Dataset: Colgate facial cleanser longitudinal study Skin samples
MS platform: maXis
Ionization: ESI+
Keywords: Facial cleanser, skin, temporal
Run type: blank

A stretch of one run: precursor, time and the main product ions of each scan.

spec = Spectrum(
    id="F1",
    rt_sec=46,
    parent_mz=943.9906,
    data=[(153.088, 3), (239.099, 5), (246.925, 3), (340.214, 3), (390.943, 5), (398.017, 4), (501.057, 2), (568.854, 3), (691.367, 2), (791.930, 4), (825.980, 4), (913.666, 5), (921.995, 2), (923.147, 1), (943.990, 100)]
)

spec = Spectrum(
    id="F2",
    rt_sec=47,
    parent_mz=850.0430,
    data=[(173.996, 5), (243.941, 4), (245.950, 6), (246.915, 5), (250.910, 5), (273.102, 4), (283.017, 4), (319.933, 4), (321.923, 5), (339.905, 4), (339.938, 4), (340.933, 6), (390.000, 4), (409.939, 5), (452.948, 4), (461.995, 4), (471.963, 4), (514.813, 4), (523.954, 5), (535.086, 4), (543.952, 5), (563.959, 8), (583.971, 5), (635.962, 3), (636.965, 3), (655.971, 3), (656.003, 5), (675.983, 6), (676.026, 5), (695.990, 6), (787.980, 3), (792.323, 5), (808.002, 100), (809.002, 24), (810.015, 5), (850.048, 21)]
)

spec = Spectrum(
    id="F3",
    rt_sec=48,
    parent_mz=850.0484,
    data=[(219.074, 3), (236.967, 4), (245.934, 5), (247.929, 6), (259.942, 3), (265.152, 2), (289.939, 4), (299.931, 6), (317.929, 4), (319.927, 6), (339.937, 3), (341.903, 4), (359.938, 4), (403.954, 2), (411.945, 6), (431.935, 3), (432.960, 2), (440.987, 3), (451.946, 3), (454.943, 3), (471.955, 4), (523.958, 5), (543.953, 6), (552.031, 2), (563.965, 4), (593.996, 3), (635.982, 4), (656.975, 3), (675.987, 21), (676.989, 3), (693.991, 3), (808.002, 100), (808.531, 2), (809.003, 12), (809.998, 5), (850.048, 39)]
)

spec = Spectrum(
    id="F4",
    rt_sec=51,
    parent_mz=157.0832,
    data=[(106.991, 16), (128.067, 19), (137.040, 13), (157.083, 100)]
)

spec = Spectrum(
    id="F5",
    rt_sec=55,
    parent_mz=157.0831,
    data=[(97.064, 15), (113.060, 12), (137.021, 4), (157.084, 100)]
)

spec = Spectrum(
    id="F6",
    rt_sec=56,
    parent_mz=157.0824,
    data=[(93.033, 11), (141.094, 10), (157.083, 100)]
)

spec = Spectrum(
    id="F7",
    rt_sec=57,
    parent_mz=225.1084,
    data=[(121.097, 66), (125.058, 44), (137.134, 100), (183.095, 43), (183.146, 53), (188.073, 59), (191.182, 58), (209.152, 21), (219.052, 17)]
)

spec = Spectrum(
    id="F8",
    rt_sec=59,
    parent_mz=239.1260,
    data=[(109.100, 14), (163.076, 24), (164.071, 23), (181.079, 5), (181.154, 40), (223.206, 22), (239.125, 100)]
)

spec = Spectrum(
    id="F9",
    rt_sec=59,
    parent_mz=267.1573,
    data=[(95.087, 12), (99.041, 20), (124.080, 16), (170.976, 15), (173.092, 15), (183.092, 12), (189.163, 11), (191.105, 9), (209.113, 9), (231.143, 20), (251.154, 11), (265.134, 9), (267.155, 100)]
)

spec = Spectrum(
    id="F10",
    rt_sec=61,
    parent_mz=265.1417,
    data=[(109.098, 16), (141.163, 14), (207.064, 18), (209.109, 12), (225.056, 24), (247.156, 16), (247.244, 12), (265.145, 100)]
)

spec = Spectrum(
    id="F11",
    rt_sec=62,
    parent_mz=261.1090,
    data=[(109.061, 11), (143.110, 14), (207.142, 7), (213.987, 10), (227.131, 7), (233.062, 12), (242.911, 9), (243.127, 12), (245.124, 10), (245.180, 9), (261.107, 100)]
)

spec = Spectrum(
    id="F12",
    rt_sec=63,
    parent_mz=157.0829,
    data=[(85.027, 22), (157.082, 100)]
)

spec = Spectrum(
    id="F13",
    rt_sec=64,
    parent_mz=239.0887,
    data=[(91.059, 25), (95.085, 16), (117.085, 14), (161.137, 13), (163.076, 100), (175.112, 12), (179.059, 11), (181.163, 20)]
)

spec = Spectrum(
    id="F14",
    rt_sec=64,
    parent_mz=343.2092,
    data=[(105.031, 10), (163.075, 45), (164.078, 7), (183.098, 100), (184.104, 8), (193.124, 7), (199.037, 9), (202.036, 8), (205.043, 5), (217.249, 8), (240.205, 2), (255.112, 6), (281.121, 6), (285.170, 6), (307.165, 3), (319.166, 5), (321.908, 13), (325.189, 6), (326.010, 12), (332.212, 8)]
)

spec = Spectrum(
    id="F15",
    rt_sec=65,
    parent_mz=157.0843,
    data=[(111.082, 10), (113.018, 13), (141.099, 3), (157.082, 100)]
)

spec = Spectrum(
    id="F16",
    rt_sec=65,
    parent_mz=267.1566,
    data=[(130.088, 4), (149.049, 15), (153.129, 20), (179.140, 18), (183.094, 18), (191.176, 23), (206.983, 21), (209.181, 12), (220.925, 20), (222.046, 14), (249.108, 18), (249.161, 10), (251.056, 16), (251.235, 18), (261.065, 9), (267.153, 100)]
)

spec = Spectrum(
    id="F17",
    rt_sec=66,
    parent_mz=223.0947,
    data=[(141.955, 9), (153.091, 16), (177.127, 19), (183.093, 18), (197.133, 19), (211.049, 30), (223.098, 100)]
)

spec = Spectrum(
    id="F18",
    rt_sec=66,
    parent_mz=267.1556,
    data=[(121.103, 13), (171.004, 2), (217.039, 6), (217.197, 9), (231.172, 10), (243.023, 5), (250.147, 8), (267.154, 100)]
)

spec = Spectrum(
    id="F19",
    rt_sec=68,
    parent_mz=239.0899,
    data=[(83.085, 53), (99.109, 51), (105.035, 100), (111.077, 54), (133.088, 46), (147.079, 83), (163.075, 58), (182.090, 28), (212.996, 36), (226.086, 44), (237.074, 30), (237.104, 39), (237.226, 33)]
)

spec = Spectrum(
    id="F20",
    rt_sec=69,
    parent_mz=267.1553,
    data=[(97.107, 14), (109.066, 14), (124.123, 15), (167.106, 13), (169.126, 13), (171.117, 9), (179.045, 12), (191.141, 12), (207.067, 17), (207.095, 10), (209.081, 13), (213.179, 12), (215.143, 7), (224.993, 10), (226.993, 8), (227.193, 10), (233.230, 9), (241.013, 20), (249.142, 11), (251.225, 12), (267.152, 100)]
)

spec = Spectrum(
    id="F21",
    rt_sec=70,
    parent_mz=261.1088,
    data=[(97.060, 12), (104.045, 17), (207.147, 3), (209.149, 22), (225.103, 12), (243.150, 12), (245.065, 14), (245.114, 13), (259.264, 11), (261.107, 100)]
)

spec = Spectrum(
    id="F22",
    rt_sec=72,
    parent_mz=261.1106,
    data=[(143.110, 61), (227.120, 91), (237.985, 100), (243.047, 77), (244.039, 77), (244.228, 69)]
)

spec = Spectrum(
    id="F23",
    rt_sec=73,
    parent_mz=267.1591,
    data=[(86.101, 97), (107.968, 91), (115.974, 43), (123.116, 50), (178.080, 96), (189.085, 61), (190.967, 59), (191.102, 30), (195.116, 76), (197.077, 66), (203.003, 51), (209.095, 64), (209.115, 76), (211.207, 100), (231.140, 47), (239.238, 51), (249.118, 66), (249.142, 28), (250.143, 67)]
)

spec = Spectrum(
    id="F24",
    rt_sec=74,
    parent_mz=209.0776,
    data=[(105.033, 21), (109.103, 20), (149.053, 13), (158.032, 17), (209.078, 100)]
)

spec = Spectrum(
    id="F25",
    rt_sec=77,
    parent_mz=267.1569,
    data=[(95.081, 10), (117.070, 12), (177.165, 5), (183.099, 8), (207.052, 9), (216.087, 6), (245.026, 6), (249.147, 12), (251.240, 8), (251.799, 5), (267.155, 100)]
)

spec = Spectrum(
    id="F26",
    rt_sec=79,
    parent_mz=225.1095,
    data=[(83.089, 14), (165.032, 16), (166.098, 18), (182.988, 8), (189.117, 13), (197.180, 22), (202.032, 11), (205.927, 16), (207.135, 11), (207.952, 4), (225.112, 100)]
)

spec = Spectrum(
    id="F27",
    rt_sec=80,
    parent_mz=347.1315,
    data=[(99.044, 8), (100.045, 9), (133.087, 12), (153.049, 8), (165.058, 15), (173.039, 3), (183.098, 9), (184.103, 10), (185.080, 100), (186.088, 17), (205.005, 3), (223.087, 12), (227.110, 9), (245.066, 8), (255.044, 9), (260.078, 4), (263.071, 3), (273.098, 14), (283.157, 7), (287.069, 6), (299.099, 14), (307.205, 10), (317.901, 9), (321.197, 11), (329.159, 10), (345.150, 10), (345.182, 3), (345.236, 6)]
)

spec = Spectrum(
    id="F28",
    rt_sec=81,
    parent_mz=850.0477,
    data=[(155.982, 4), (225.931, 4), (228.922, 4), (236.951, 3), (246.921, 4), (248.905, 3), (287.989, 4), (290.934, 4), (298.912, 3), (299.923, 3), (299.948, 5), (301.950, 5), (320.921, 5), (359.941, 5), (368.995, 3), (370.973, 5), (388.983, 7), (393.944, 4), (429.963, 4), (431.956, 4), (450.959, 3), (451.948, 5), (469.973, 4), (524.981, 5), (543.954, 4), (563.953, 5), (583.968, 7), (592.049, 5), (594.004, 3), (623.863, 3), (675.974, 10), (676.982, 4), (808.001, 100), (808.332, 4), (808.998, 13), (850.046, 44)]
)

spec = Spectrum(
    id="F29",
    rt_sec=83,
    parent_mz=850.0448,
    data=[(175.986, 3), (234.962, 3), (235.965, 2), (236.962, 5), (245.929, 2), (257.946, 3), (269.930, 2), (299.931, 4), (320.918, 2), (328.971, 2), (367.137, 3), (403.015, 2), (431.930, 2), (431.959, 2), (432.937, 3), (434.997, 3), (460.986, 2), (523.940, 3), (543.953, 6), (552.007, 3), (563.955, 2), (584.955, 3), (675.977, 9), (696.983, 4), (807.999, 100), (809.009, 19), (850.055, 40)]
)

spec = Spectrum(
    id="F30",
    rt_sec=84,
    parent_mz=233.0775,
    data=[(197.120, 9), (215.133, 7), (216.091, 9), (217.112, 9), (233.080, 100)]
)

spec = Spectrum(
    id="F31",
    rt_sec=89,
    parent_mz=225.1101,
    data=[(85.096, 8), (95.085, 15), (111.043, 23), (129.053, 10), (159.967, 12), (192.146, 5), (207.143, 12), (225.112, 100)]
)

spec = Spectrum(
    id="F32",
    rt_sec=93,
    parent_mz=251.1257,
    data=[(143.103, 17), (174.101, 21), (193.157, 21), (207.166, 17), (207.875, 11), (235.121, 23), (247.144, 16), (251.124, 100)]
)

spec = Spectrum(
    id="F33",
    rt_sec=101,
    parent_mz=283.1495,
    data=[(97.101, 24), (109.100, 29), (117.088, 23), (135.126, 16), (138.131, 23), (141.169, 22), (157.121, 20), (167.073, 79), (184.992, 5), (185.185, 20), (199.097, 21), (203.050, 30), (205.126, 11), (223.099, 22), (223.202, 24), (225.213, 40), (241.087, 24), (241.208, 11), (242.096, 24), (243.231, 26), (244.237, 29), (245.222, 27), (247.243, 29), (257.973, 7), (261.062, 21), (261.242, 21), (264.114, 29), (264.167, 22), (265.136, 45), (265.256, 65), (267.112, 29), (281.130, 34), (283.147, 100)]
)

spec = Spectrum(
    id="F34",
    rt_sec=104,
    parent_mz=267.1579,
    data=[(101.061, 14), (121.098, 9), (155.070, 8), (171.110, 13), (179.172, 10), (180.990, 8), (181.086, 17), (191.109, 9), (209.079, 7), (221.974, 9), (227.054, 12), (227.210, 7), (233.114, 11), (247.245, 9), (248.052, 12), (249.140, 20), (249.837, 5), (251.160, 13), (265.249, 11), (267.156, 100)]
)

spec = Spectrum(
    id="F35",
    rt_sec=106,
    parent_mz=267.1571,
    data=[(109.103, 20), (115.074, 16), (127.075, 16), (153.089, 13), (195.118, 15), (207.063, 13), (225.077, 23), (228.199, 16), (231.131, 14), (232.182, 18), (249.143, 15), (250.029, 14), (251.233, 13), (259.129, 14), (265.147, 18), (267.155, 100)]
)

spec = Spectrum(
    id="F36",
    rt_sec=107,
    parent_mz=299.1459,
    data=[(85.101, 15), (131.107, 13), (160.986, 21), (221.230, 10), (225.104, 17), (235.134, 15), (239.080, 9), (239.129, 11), (239.252, 21), (240.138, 12), (251.958, 3), (257.248, 100), (258.255, 24), (279.163, 10), (281.136, 9), (282.129, 13), (297.165, 19), (297.208, 13), (297.244, 14)]
)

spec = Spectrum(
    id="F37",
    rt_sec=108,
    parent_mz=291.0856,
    data=[(99.046, 6), (123.044, 30), (124.047, 7), (127.037, 5), (139.038, 95), (140.038, 4), (141.044, 2), (147.045, 10), (151.035, 9), (159.070, 3), (161.059, 10), (163.045, 5), (165.051, 30), (166.057, 10), (169.098, 4), (180.055, 3), (183.066, 6), (185.082, 5), (187.070, 5), (189.051, 4), (207.061, 8), (227.959, 3), (231.067, 11), (240.135, 5), (249.073, 2), (251.207, 3), (260.969, 4), (263.029, 4), (268.981, 2), (272.130, 4), (273.083, 6), (273.114, 5), (273.187, 4), (275.255, 4), (289.148, 4), (291.089, 100)]
)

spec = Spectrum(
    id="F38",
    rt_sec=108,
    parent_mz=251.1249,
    data=[(111.081, 3), (147.113, 10), (174.096, 16), (175.057, 18), (191.065, 11), (233.146, 7), (251.122, 100)]
)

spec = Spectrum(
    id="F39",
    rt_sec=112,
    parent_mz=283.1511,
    data=[(97.101, 10), (109.105, 33), (125.088, 25), (130.052, 19), (139.112, 30), (153.132, 17), (163.142, 21), (177.116, 27), (207.102, 14), (208.046, 23), (215.072, 24), (219.118, 21), (223.096, 18), (229.050, 26), (240.234, 22), (241.216, 20), (243.234, 18), (246.308, 7), (247.241, 23), (251.073, 19), (261.240, 15), (263.226, 11), (265.257, 22), (267.152, 40), (268.245, 5), (281.134, 11), (281.177, 18), (281.247, 33), (283.150, 100)]
)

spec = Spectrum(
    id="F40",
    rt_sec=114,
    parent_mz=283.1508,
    data=[(97.101, 27), (145.079, 27), (168.156, 28), (170.116, 5), (185.078, 20), (212.161, 38), (224.100, 14), (244.238, 23), (247.133, 54), (247.240, 17), (265.135, 23), (266.146, 15), (267.189, 32), (281.137, 65), (281.258, 17), (283.150, 100)]
)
